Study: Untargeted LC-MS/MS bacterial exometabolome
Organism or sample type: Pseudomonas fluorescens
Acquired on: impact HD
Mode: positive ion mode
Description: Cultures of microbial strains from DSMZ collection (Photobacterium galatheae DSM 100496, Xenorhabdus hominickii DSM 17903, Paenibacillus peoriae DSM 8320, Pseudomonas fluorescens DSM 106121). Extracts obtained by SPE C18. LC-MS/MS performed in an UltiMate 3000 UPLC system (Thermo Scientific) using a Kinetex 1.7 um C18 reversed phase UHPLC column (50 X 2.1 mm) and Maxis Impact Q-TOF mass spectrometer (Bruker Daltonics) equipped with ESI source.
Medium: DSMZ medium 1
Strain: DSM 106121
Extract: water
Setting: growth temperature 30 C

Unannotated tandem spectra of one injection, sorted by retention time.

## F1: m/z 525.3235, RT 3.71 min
142.052 173
254.190 999
255.193 106
274.013 41

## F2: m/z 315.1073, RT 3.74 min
98.931 80
104.990 373
105.996 66
110.028 60
116.944 100
134.959 71
146.010 55
149.025 999
150.030 167
157.078 41
158.969 53
176.958 49
194.975 52
212.984 75
268.929 51
292.977 46

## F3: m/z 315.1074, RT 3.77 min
98.931 190
104.991 339
110.028 48
116.945 147
134.958 69
149.024 999
150.027 78
176.959 78
194.972 103
227.096 54

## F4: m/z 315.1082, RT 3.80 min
84.031 61
98.931 282
104.989 343
105.993 66
110.029 57
114.050 110
116.947 62
129.063 61
134.960 106
142.049 428
143.053 63
149.025 999
150.025 80
152.972 48
156.069 128
176.959 167
181.006 41
194.969 119
202.081 59
212.983 46
235.092 42
255.092 51

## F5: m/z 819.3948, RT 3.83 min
86.048 97
130.026 97
159.060 181
169.101 115
201.096 999
202.094 71
229.094 476
229.129 80
230.093 148
240.080 76
272.139 85
326.158 93
344.134 272
345.141 87
429.188 71
441.195 114
546.272 107
610.269 76
669.311 71
684.315 128
759.878 74
799.353 89

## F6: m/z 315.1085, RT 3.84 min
84.031 52
98.930 143
104.990 418
110.027 71
116.946 122
134.962 49
142.049 51
149.024 999
150.028 129
157.978 46
169.043 40
176.964 55
194.973 141
212.985 95

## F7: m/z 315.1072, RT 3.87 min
98.931 171
104.991 432
110.030 50
116.944 77
129.070 51
134.955 50
139.036 41
142.050 77
149.025 999
150.026 84
176.959 171
183.052 78
194.975 104
212.985 41

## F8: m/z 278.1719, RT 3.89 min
91.008 381
105.026 573
115.013 100
117.029 546
129.032 245
141.034 124
155.052 381
178.047 225
179.055 344
191.057 999
192.063 241
193.072 187
203.059 215
204.065 288
205.074 497
206.077 81
217.074 98
218.084 722
219.087 87
233.110 928
234.112 103
278.172 510

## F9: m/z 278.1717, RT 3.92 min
91.007 455
105.026 596
115.013 120
117.029 681
129.031 266
141.033 89
155.052 402
178.048 286
179.055 410
191.057 999
192.063 261
193.072 191
203.058 314
204.066 347
205.074 579
206.077 93
217.076 112
218.084 675
219.088 123
233.110 857
234.112 129
278.172 448

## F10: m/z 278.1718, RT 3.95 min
84.033 81
91.008 526
105.026 589
115.012 119
117.029 650
129.031 262
141.033 89
155.051 484
178.047 272
179.054 372
191.057 999
192.063 293
193.072 163
203.058 333
204.066 332
205.074 518
217.075 106
218.084 740
219.086 102
233.109 898
234.113 123
278.172 428

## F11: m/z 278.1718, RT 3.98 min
91.008 414
105.026 564
115.013 132
117.029 574
129.031 236
141.034 82
155.051 379
178.048 243
179.055 326
191.057 999
192.063 236
193.071 130
203.059 235
204.066 252
205.074 414
206.077 85
217.075 125
218.084 541
219.086 95
233.110 622
234.111 113
278.172 309

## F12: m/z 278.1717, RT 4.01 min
91.008 401
98.929 139
105.026 611
115.013 129
116.945 158
117.029 618
129.031 278
155.051 425
178.047 340
179.054 275
191.057 999
192.063 307
193.072 200
203.058 210
204.066 234
205.075 524
217.074 112
218.084 687
219.088 130
233.109 730
234.114 185
278.172 386

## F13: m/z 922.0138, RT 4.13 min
162.020 50
237.089 50
337.086 57
922.015 999

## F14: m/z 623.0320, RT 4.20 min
287.930 42
289.928 36
331.940 91
351.949 61
353.945 35
393.960 162
413.968 136
415.964 106
455.980 137
457.979 49
475.989 178
477.985 276
540.003 761
541.009 102
558.015 270
559.016 37
623.032 999

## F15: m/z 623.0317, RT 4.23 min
289.924 51
290.908 38
331.940 94
351.945 63
353.943 45
373.954 37
393.959 173
395.957 39
413.968 133
415.963 127
455.980 135
457.978 38
475.988 188
477.984 309
478.984 44
540.003 852
541.005 109
558.012 309
623.032 999

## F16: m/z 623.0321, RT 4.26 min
289.925 52
331.938 88
351.948 66
393.960 195
413.970 117
415.963 135
455.981 133
457.977 61
475.988 201
477.984 341
540.003 917
541.004 96
558.012 307
623.032 999

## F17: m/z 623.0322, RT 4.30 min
125.952 41
289.925 67
329.943 47
331.939 111
351.946 84
393.961 186
395.958 46
413.968 120
415.963 122
455.980 161
457.974 60
475.988 227
477.984 366
478.980 46
540.003 999
541.009 109
558.014 394
559.016 52
623.033 989

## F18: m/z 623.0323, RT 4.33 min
289.925 45
290.908 42
291.921 38
331.941 90
351.946 70
353.941 44
393.960 202
395.956 47
413.968 108
415.963 117
455.980 151
457.977 69
475.988 193
477.983 391
540.002 946
541.006 102
558.014 324
559.014 41
623.032 999

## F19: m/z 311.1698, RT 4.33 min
108.985 54
111.002 121
125.021 47
153.019 163
181.093 65
191.079 114
209.091 999
210.096 91
237.090 116

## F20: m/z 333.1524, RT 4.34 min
98.932 53
104.989 382
149.024 999
150.026 117
292.965 43
331.188 43
333.152 216

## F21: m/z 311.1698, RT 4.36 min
95.041 55
97.019 60
98.932 55
104.990 180
111.001 69
149.025 79
152.913 60
153.021 293
163.079 60
177.060 52
181.019 66
181.091 90
191.078 166
209.091 999
210.096 180
219.075 48
237.091 175
296.099 48

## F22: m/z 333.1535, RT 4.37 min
98.933 50
104.990 208
116.949 61
149.025 999
150.028 113
152.974 81
176.957 56
271.107 49
292.966 67
331.197 96

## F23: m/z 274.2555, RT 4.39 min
88.029 132
98.933 119
106.042 115
107.042 34
116.944 36
134.958 70
150.934 32
152.956 34
188.936 34
230.221 46
256.239 132
257.247 35
274.256 999

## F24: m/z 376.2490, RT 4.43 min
125.031 19
126.016 18
208.119 47
209.103 141
210.089 18
210.105 24
218.104 56
219.090 21
274.174 15
275.156 80
276.162 13
292.184 293
293.171 141
294.174 21
302.169 276
303.172 59
358.237 34
376.249 999

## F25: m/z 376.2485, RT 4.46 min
125.032 24
126.014 20
208.118 64
209.102 196
210.107 30
218.104 81
219.086 18
260.130 20
275.158 89
292.185 334
292.968 16
293.168 185
294.174 37
302.169 335
303.175 56
304.177 13
358.236 37
376.249 999

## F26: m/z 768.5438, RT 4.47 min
376.250 387
377.255 86
398.232 999
399.239 101

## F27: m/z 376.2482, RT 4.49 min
84.033 23
125.030 39
126.016 28
134.034 20
208.118 89
209.102 200
210.087 29
218.107 80
219.087 28
274.965 21
275.156 130
292.187 213
293.168 139
294.165 35
302.169 279
303.173 30
314.177 17
358.240 19
376.248 999

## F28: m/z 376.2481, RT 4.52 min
125.031 20
149.024 33
178.935 19
208.120 67
209.102 186
210.107 29
218.103 134
252.944 19
260.130 25
274.169 19
275.160 127
276.159 31
292.184 457
292.965 29
293.174 201
294.171 53
302.172 312
303.176 66
358.238 25
376.249 999

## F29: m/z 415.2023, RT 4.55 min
107.043 85
119.045 999
120.048 113
133.030 54
135.043 129
235.179 41
353.182 46

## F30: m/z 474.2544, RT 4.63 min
120.926 285
121.060 54
163.976 271
194.975 47
311.243 999
312.246 238
333.229 56
431.210 375
432.211 85
474.255 72
